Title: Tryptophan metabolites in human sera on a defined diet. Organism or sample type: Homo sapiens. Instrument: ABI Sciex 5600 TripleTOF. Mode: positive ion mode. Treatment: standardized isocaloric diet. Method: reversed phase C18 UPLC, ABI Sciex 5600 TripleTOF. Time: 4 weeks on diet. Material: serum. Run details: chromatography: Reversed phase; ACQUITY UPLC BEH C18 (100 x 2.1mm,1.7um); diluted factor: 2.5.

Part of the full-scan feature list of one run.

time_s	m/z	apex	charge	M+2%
665	210.206	8.7e2	-	-
665	155.121	8.4e2	-	-
665	342.228	6.8e2	-	-
665	188.147	5.7e2	-	-
665	109.110	3.9e2	-	-
665	319.186	3.8e2	-	-
665	210.131	3.7e2	-	-
665	153.141	3.1e2	-	-
665	249.176	2.7e2	-	-
665	302.232	2.4e2	-	-
665	222.171	2.2e2	-	-
665	135.128	2.0e2	-	-
665	280.220	1.9e2	-	-
665	351.274	1.8e2	-	-
665	181.140	1.0e2	-	-
665	122.974	1.0e2	-	-
665	123.065	7.5e1	-	-
665	102.099	7.2e1	-	-
665	137.071	7.0e1	-	-
667	347.293	5.5e2	1	-
667	299.266	4.6e2	-	-
667	239.151	4.0e2	-	-
667	195.932	3.5e2	-	-
667	335.263	3.3e2	-	-
667	449.350	3.0e2	-	-
667	251.209	2.9e2	-	-
667	426.301	2.7e2	-	-
667	150.141	2.4e2	-	-
667	186.975	2.2e2	-	-
667	170.134	2.2e2	-	-
667	346.265	2.0e2	-	-
667	179.124	1.9e2	-	-
667	159.978	1.7e2	-	-
667	188.073	1.5e2	-	-
667	129.065	1.4e2	-	-
667	193.104	1.3e2	-	-
667	158.133	1.2e2	-	-
669	112.965	8.1e2	-	-
669	130.978	7.9e2	-	-
669	136.074	2.3e2	-	-
669	443.268	2.0e2	-	-
669	71.933	1.3e2	-	-
669	395.376	1.1e2	-	-
669	425.267	1.1e2	-	-
669	215.204	1.1e2	-	-
669	207.122	8.7e1	-	-
672	123.092	1.6e2	-	-
672	127.050	1.2e2	-	-
672	163.126	9.0e1	-	-
674	348.253	1.1e3	-	-
674	385.353	1.0e3	-	-
674	242.309	1.0e3	-	-
674	326.269	1.0e3	-	-
674	421.353	4.6e2	-	-
674	344.283	4.2e2	-	-
674	366.268	2.8e2	-	-
674	145.943	2.6e2	-	-
674	117.969	1.7e2	-	-
674	237.192	1.7e2	-	-
674	186.167	1.4e2	-	-
674	371.144	1.4e2	-	-
674	351.343	1.1e2	-	-
674	156.980	1.0e2	-	-
674	110.069	8.0e1	-	-
674	337.237	7.5e1	-	-
674	132.015	7.3e1	-	-
676	235.158	7.6e2	-	-
676	213.170	5.3e2	-	-
676	239.114	3.0e2	-	-
676	277.172	2.2e2	-	-
676	264.222	1.8e2	-	-
676	94.973	1.5e2	-	-
676	140.081	1.5e2	-	-
676	104.017	1.4e2	-	-
676	140.106	1.1e2	-	-
676	277.248	7.7e1	-	-
679	353.234	9.5e2	-	-
679	265.170	9.1e2	-	-
679	307.269	6.2e2	-	-
679	397.353	5.9e2	-	-
679	251.154	4.6e2	-	-
679	313.235	4.5e2	-	-
679	209.138	3.3e2	-	-
679	126.974	3.0e2	-	-
679	179.160	2.6e2	-	-
679	293.170	2.1e2	-	-
679	185.134	2.1e2	-	-
679	239.187	2.0e2	-	-
679	350.293	1.5e2	-	-
679	271.183	1.4e2	-	-
679	221.138	1.3e2	-	-
679	236.964	1.3e2	-	-
679	198.170	1.1e2	-	-
679	145.967	9.4e1	-	-
679	169.102	8.7e1	-	-
679	165.108	8.6e1	-	-
679	52.021	7.9e1	-	-
681	221.177	6.4e2	-	-
681	389.296	5.8e2	-	-
681	149.037	5.5e2	-	-
